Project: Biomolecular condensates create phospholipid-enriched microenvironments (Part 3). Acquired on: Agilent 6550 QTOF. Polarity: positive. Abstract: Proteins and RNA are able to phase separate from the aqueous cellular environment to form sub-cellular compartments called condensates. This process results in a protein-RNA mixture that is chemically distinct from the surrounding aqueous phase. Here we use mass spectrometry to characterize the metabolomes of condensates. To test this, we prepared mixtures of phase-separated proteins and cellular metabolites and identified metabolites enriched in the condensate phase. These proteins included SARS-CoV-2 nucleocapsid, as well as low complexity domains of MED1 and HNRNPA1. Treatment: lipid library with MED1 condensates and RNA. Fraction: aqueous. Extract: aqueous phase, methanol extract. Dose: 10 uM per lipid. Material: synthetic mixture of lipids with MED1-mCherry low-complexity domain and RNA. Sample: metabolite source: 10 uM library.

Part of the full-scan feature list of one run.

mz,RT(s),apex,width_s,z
230.177,1135,2.6e3,9,-
289.214,1135,2.3e3,16,-
250.223,1135,2.2e3,11,-
357.306,1135,2.2e3,9,-
204.121,1136,3.9e3,74,-
219.103,1136,3.6e3,71,-
275.167,1136,3.5e3,117,-
363.251,1136,3.0e3,111,-
181.123,1136,2.6e3,7,-
107.049,1136,2.2e3,14,-
341.276,1137,4.5e3,10,-
229.143,1137,3.7e3,14,-
197.080,1137,3.6e3,102,-
271.196,1137,3.2e3,7,-
382.243,1137,2.5e3,29,-
308.301,1137,2.5e3,11,-
241.143,1137,2.4e3,17,-
346.972,1137,2.0e3,5,-
265.106,1138,5.7e3,55,-
357.273,1138,3.9e3,81,-
413.336,1138,3.2e3,10,-
340.082,1138,2.9e3,17,-
155.107,1138,2.5e3,13,-
474.268,1138,2.3e3,6,-
265.142,1139,5.5e3,116,-
287.234,1139,5.4e3,17,-
339.225,1139,5.0e3,61,-
395.255,1139,4.5e3,27,-
462.362,1139,3.1e3,26,-
239.199,1139,3.0e3,33,-
317.942,1139,2.9e3,28,-
218.138,1139,2.7e3,12,-
137.096,1139,2.6e3,4,-
335.181,1140,1.2e4,64,-
249.184,1140,9.3e3,243,-
179.070,1140,2.9e3,12,-
109.101,1140,2.8e3,55,-
449.337,1140,2.8e3,46,-
292.275,1140,2.5e3,25,-
254.147,1140,2.5e3,42,-
223.095,1141,9.1e3,138,-
235.204,1141,3.8e3,46,-
327.079,1141,3.5e3,57,-
253.216,1141,3.3e3,70,-
119.087,1142,8.8e3,61,-
227.159,1142,6.7e3,54,-
313.144,1142,5.3e3,57,-
210.120,1142,5.1e3,30,-
359.183,1142,4.9e3,25,-
282.279,1142,4.2e3,43,-
322.295,1142,3.4e3,23,-
308.280,1142,3.3e3,36,-
239.126,1143,6.8e3,138,-
238.143,1143,4.7e3,119,-
141.113,1143,4.6e3,37,-
285.241,1143,4.5e3,13,-
253.107,1143,3.8e3,59,-
264.245,1143,3.0e3,8,-
257.177,1144,7.1e3,61,-
340.214,1144,4.8e3,55,-
341.272,1144,4.3e3,7,-
211.132,1144,3.7e3,72,-
256.192,1144,3.3e3,114,-
313.196,1145,6.9e3,10,-
289.248,1145,5.4e3,29,-
228.232,1145,4.0e3,50,-
313.273,1145,4.0e3,18,-
267.195,1146,5.7e3,73,-
217.105,1146,4.4e3,56,-
349.163,1146,4.1e3,10,-
259.198,1147,4.7e3,24,-
411.286,1148,6.8e3,144,-
267.158,1149,9.6e3,276,-
255.158,1149,6.6e3,125,-
171.138,1149,6.1e3,62,-
338.342,1149,5.6e3,63,-
205.159,1149,5.5e3,47,-
372.256,1150,5.6e3,44,-
235.132,1150,7.0e3,141,-
279.269,1150,5.2e3,68,-
141.091,1152,6.6e3,63,-
163.075,1152,6.1e3,48,-
309.042,1152,1.0e4,132,-
317.057,1152,7.8e3,50,-
213.185,1154,7.2e3,95,-
296.210,1155,7.0e3,23,-
255.232,1156,8.2e3,72,-
342.227,1157,7.3e3,61,-
303.198,1157,6.7e3,78,-
236.172,1157,6.4e3,61,-
219.174,1158,7.6e3,62,-
328.112,1159,1.9e4,91,-
285.172,1160,7.0e3,40,-
165.055,1161,7.0e3,60,-
177.088,1162,9.8e3,47,-
291.193,1162,7.1e3,142,-
269.247,1164,7.6e3,68,-
198.159,1164,7.2e3,102,-
412.281,1165,1.1e4,79,-
407.073,1165,9.7e3,64,-
332.954,1167,6.5e3,11,-
241.216,1168,7.6e3,184,-
313.196,1170,8.3e3,21,-
189.087,1171,6.7e3,30,-
215.128,1175,9.7e3,205,-
227.201,1176,8.2e3,122,-
205.086,1179,8.7e3,137,-
332.954,1189,7.2e3,24,-
255.232,1192,7.1e3,23,-
332.103,1194,1.3e4,86,-
177.088,1194,7.3e3,24,-
313.195,1195,8.7e3,48,-
277.251,1197,8.8e3,166,-
313.237,1200,6.2e3,9,-
236.172,1204,7.4e3,12,-
219.173,1204,7.4e3,14,-
121.051,1205,8.4e3,53,-
318.087,1205,7.5e3,16,-
341.198,1206,8.0e3,39,-
247.095,1206,7.1e3,10,-
227.159,1209,8.8e3,80,-
138.091,1211,1.6e4,271,-
269.174,1217,7.9e3,48,-
285.171,1217,7.7e3,29,-
323.185,1218,8.4e3,177,-
171.137,1220,7.4e3,30,-
163.039,1223,8.1e3,21,-
279.199,1227,1.0e4,44,-
227.159,1228,7.4e3,14,-
265.179,1231,9.7e3,191,-
261.109,1231,8.2e3,82,-
341.198,1231,8.1e3,15,-
291.195,1233,7.9e3,49,-
257.176,1234,8.8e3,52,-
385.091,1235,1.3e4,152,-
327.209,1240,1.2e4,170,-
295.103,1241,4.7e4,192,-
249.221,1248,1.1e4,226,-
261.108,1251,8.6e3,8,-
277.251,1251,8.1e3,18,-
291.265,1265,8.8e3,22,-
160.059,1269,4.6e4,295,-
265.179,1271,9.1e3,6,-
352.154,1279,4.1e4,152,-
267.158,1284,8.6e3,9,-
327.207,1287,1.2e4,15,-
132.065,1291,1.8e4,210,-
327.212,1294,1.1e4,17,-
379.182,1295,1.6e4,142,-
265.179,1297,9.5e3,14,-
461.358,1298,1.3e4,246,-
215.127,1299,9.8e3,35,-
367.172,1301,1.8e4,149,-
265.252,1309,1.0e4,25,-
267.158,1318,1.1e4,31,-
327.213,1320,1.1e4,22,-
327.205,1322,1.1e4,20,-
513.945,1334,1.0e4,18,-
265.252,1341,1.1e4,11,-
327.214,1348,1.1e4,9,-
367.256,1352,9.6e3,7,-
267.158,1354,1.2e4,38,-
323.185,1358,9.4e3,8,-
371.249,1359,3.8e4,427,-
215.127,1361,1.2e4,25,-
163.039,1363,1.1e4,9,-
327.204,1367,1.4e4,48,-
399.248,1368,2.4e4,413,-
427.280,1368,1.4e4,268,-
381.238,1368,1.3e4,264,-
367.255,1373,1.2e4,12,-
513.945,1374,1.2e4,56,-
306.129,1375,2.6e4,298,-
314.984,1377,1.7e4,167,-
328.212,1377,1.4e4,256,-
163.037,1377,1.1e4,5,-
327.213,1380,1.2e4,38,-
353.239,1381,2.8e4,336,-
518.900,1382,1.2e4,37,-
318.938,1383,4.6e4,171,-
327.998,1384,2.6e4,150,-
367.222,1384,2.6e4,433,-
267.157,1386,1.2e4,21,-
315.981,1386,1.1e4,23,-
141.090,1387,1.4e4,23,-
312.986,1389,2.3e4,161,-
332.954,1389,1.5e4,64,-
240.960,1390,1.3e4,28,-
163.037,1394,1.2e4,11,-
357.989,1395,1.6e4,191,-
204.112,1395,1.4e4,18,-
171.134,1399,1.3e4,122,-
165.053,1405,2.2e4,170,-
239.162,1409,2.2e4,149,-
155.069,1409,1.5e4,46,-
236.005,1414,1.5e4,57,-
328.211,1422,1.4e4,16,-
265.250,1422,1.3e4,6,-
177.086,1429,2.3e4,125,-
323.134,1432,3.2e4,330,-
209.116,1435,3.6e4,365,-
236.005,1435,1.3e4,4,-
269.138,1438,1.9e4,368,-
138.089,1441,1.5e4,70,-
249.107,1444,3.8e4,109,-
149.022,1448,3.1e4,353,-
279.193,1449,2.0e4,173,-
327.209,1449,1.2e4,7,-
209.153,1450,1.8e4,364,-
132.064,1450,1.6e4,80,-
327.204,1452,1.3e4,10,-
427.279,1453,1.2e4,9,-
141.089,1455,1.4e4,32,-
197.153,1462,2.4e4,375,-
310.234,1463,3.8e4,162,-
169.084,1465,3.6e4,138,-
327.209,1465,1.4e4,16,-
141.089,1468,1.4e4,26,-
215.126,1472,1.4e4,26,-
427.279,1472,1.3e4,95,-
367.171,1472,9.8e3,8,-
155.068,1473,1.5e4,66,-
209.189,1474,4.5e4,234,-
107.046,1474,1.2e4,23,-
253.142,1475,3.0e4,194,-
162.098,1479,1.7e4,89,-
267.122,1481,1.7e4,364,-
238.142,1482,3.7e4,110,-
165.089,1482,2.6e4,133,-
279.188,1482,1.9e4,10,-
263.235,1482,1.9e4,362,-
265.250,1482,1.5e4,55,-
238.115,1484,2.6e4,355,-
269.171,1484,1.0e4,8,-
149.059,1485,1.6e4,326,-
265.178,1486,2.9e4,126,-
249.107,1491,3.3e4,45,-
160.059,1492,3.4e4,35,-
132.064,1492,1.4e4,41,-
239.126,1492,1.0e4,12,-
224.127,1495,2.1e4,50,-
352.154,1495,1.2e4,56,-
209.115,1497,3.9e4,60,-
265.177,1498,2.7e4,9,-
236.170,1498,2.4e4,14,-
367.171,1500,1.2e4,60,-
174.073,1501,3.5e4,9,-
269.171,1501,1.1e4,9,-
165.052,1502,2.0e4,14,-
215.125,1502,1.3e4,9,-
238.114,1505,2.7e4,65,-
317.082,1506,2.0e4,76,-
313.196,1508,1.0e4,10,-
252.238,1509,3.4e4,23,-
240.960,1510,7.9e3,31,-
279.191,1513,2.2e4,32,-
328.110,1514,6.6e3,26,-
269.137,1516,2.0e4,67,-
358.222,1517,7.1e3,47,-
201.110,1518,6.2e3,25,-
305.265,1521,5.1e3,6,-
261.183,1521,5.1e3,25,-
316.160,1522,6.8e3,8,-
269.208,1522,6.4e3,46,-
239.125,1523,1.1e4,18,-
135.045,1523,5.1e3,20,-
255.230,1524,1.3e4,69,-
64.014,1524,7.6e3,38,-
165.053,1525,2.4e4,69,-
296.217,1525,2.2e4,208,-
334.169,1525,9.2e3,38,-
291.158,1525,5.8e3,22,-
285.239,1525,4.3e3,12,-
270.141,1525,3.9e3,30,-
314.094,1526,3.7e4,49,-
313.194,1526,1.2e4,45,-
227.199,1526,1.2e4,41,-
163.109,1526,5.3e3,32,-
327.260,1526,4.9e3,34,-
298.202,1526,4.5e3,15,-
292.272,1526,4.5e3,22,-
285.169,1527,1.2e4,78,-
332.101,1527,6.1e3,16,-
243.171,1527,5.8e3,6,-
247.165,1527,5.7e3,17,-
109.063,1527,5.4e3,17,-
264.243,1527,5.3e3,8,-
181.084,1527,5.1e3,23,-
342.195,1527,4.9e3,6,-
143.107,1527,4.7e3,9,-
139.110,1527,3.7e3,15,-
238.142,1528,4.2e4,69,-
162.098,1528,2.0e4,69,-
259.200,1528,1.5e4,55,-
291.264,1528,1.3e4,64,-
247.224,1528,1.0e4,52,-
155.030,1528,9.3e3,33,-
317.170,1528,7.7e3,34,-
210.119,1528,7.1e3,42,-
170.089,1528,6.6e3,16,-
227.127,1528,6.6e3,34,-
211.096,1528,5.8e3,14,-
195.173,1528,5.6e3,39,-
185.116,1528,4.4e3,26,-
256.262,1528,3.9e3,26,-
363.172,1528,3.6e3,5,-
279.191,1529,2.3e4,39,-
267.122,1529,1.8e4,67,-
209.078,1529,1.7e4,46,-
301.140,1529,8.1e3,32,-
253.214,1529,7.6e3,47,-
170.092,1529,6.5e3,8,-
251.127,1529,6.5e3,25,-
339.221,1529,5.8e3,25,-
297.223,1529,5.7e3,15,-
177.126,1529,5.3e3,16,-
241.177,1529,4.5e3,32,-
279.158,1530,4.7e4,242,-
239.160,1530,2.6e4,82,1
327.209,1530,1.6e4,66,-
239.126,1530,1.1e4,21,-
291.228,1530,8.2e3,10,-
309.280,1530,5.7e3,29,-
217.120,1530,5.6e3,31,-
255.192,1530,5.1e3,26,-
271.195,1530,4.8e3,15,-
313.273,1530,3.3e3,27,-
288.234,1530,2.9e3,10,-
347.181,1531,4.6e4,46,-
273.218,1531,1.6e4,59,1
163.073,1531,1.1e4,65,-
267.193,1531,9.5e3,62,-
265.212,1531,7.9e3,32,-
340.213,1531,7.8e3,45,-
104.990,1531,7.7e3,32,-
275.255,1531,6.8e3,43,-
275.234,1531,6.3e3,45,-
179.105,1531,5.5e3,38,-
301.172,1531,4.9e3,34,-
271.200,1531,4.9e3,9,-
246.167,1531,3.7e3,7,-
421.334,1531,3.6e3,29,-
231.133,1531,3.0e3,13,-
270.247,1531,2.9e3,25,-
149.058,1532,1.9e4,68,-
331.186,1532,1.7e4,41,1
328.210,1532,1.6e4,126,-
287.234,1532,8.6e3,51,-
352.157,1532,7.6e3,31,-
253.244,1532,5.7e3,41,-
231.171,1532,5.6e3,39,-
263.162,1532,3.8e3,23,-
207.100,1532,3.4e3,21,-
428.283,1532,3.4e3,25,-
675.465,1532,3.4e3,18,-
258.202,1532,2.9e3,13,-
355.149,1532,2.7e3,8,-
241.214,1533,1.3e4,73,1
297.223,1533,7.0e3,20,-
81.029,1533,5.5e3,28,-
327.077,1533,4.6e3,33,-
285.133,1533,3.2e3,24,-
261.147,1533,3.0e3,12,-
280.161,1534,9.3e3,54,-
249.145,1534,7.0e3,40,-
316.161,1534,6.7e3,15,-
367.990,1534,4.0e3,22,-
381.166,1534,4.0e3,12,-
146.080,1534,2.9e3,12,-
371.318,1534,2.6e3,12,-
260.205,1534,2.6e3,7,-
271.165,1534,2.6e3,12,-
195.063,1534,2.4e3,11,-
351.077,1535,1.8e4,34,1
245.187,1535,1.2e4,56,-
348.185,1535,9.1e3,36,1
359.043,1535,5.6e3,20,-
306.264,1535,3.4e3,25,-
150.026,1535,3.3e3,18,-
199.067,1535,2.8e3,4,-
286.238,1535,2.6e3,8,-
289.181,1536,3.1e3,6,-
323.295,1536,2.8e3,11,-
337.060,1537,1.8e4,28,-
629.152,1537,7.1e3,26,1
257.074,1537,5.3e3,30,-
354.242,1537,5.2e3,34,-
373.058,1537,4.2e3,14,-
345.201,1537,3.3e3,8,-
401.261,1537,3.1e3,25,-
256.160,1537,3.1e3,19,-
218.135,1537,2.8e3,9,-
341.272,1537,2.8e3,4,-
665.150,1537,2.6e3,12,-
391.283,1537,2.4e3,8,-
60.061,1538,2.9e4,330,-
223.096,1538,4.5e3,25,-
244.225,1538,2.9e3,18,-
183.174,1538,2.5e3,10,-
373.179,1538,2.3e3,6,-
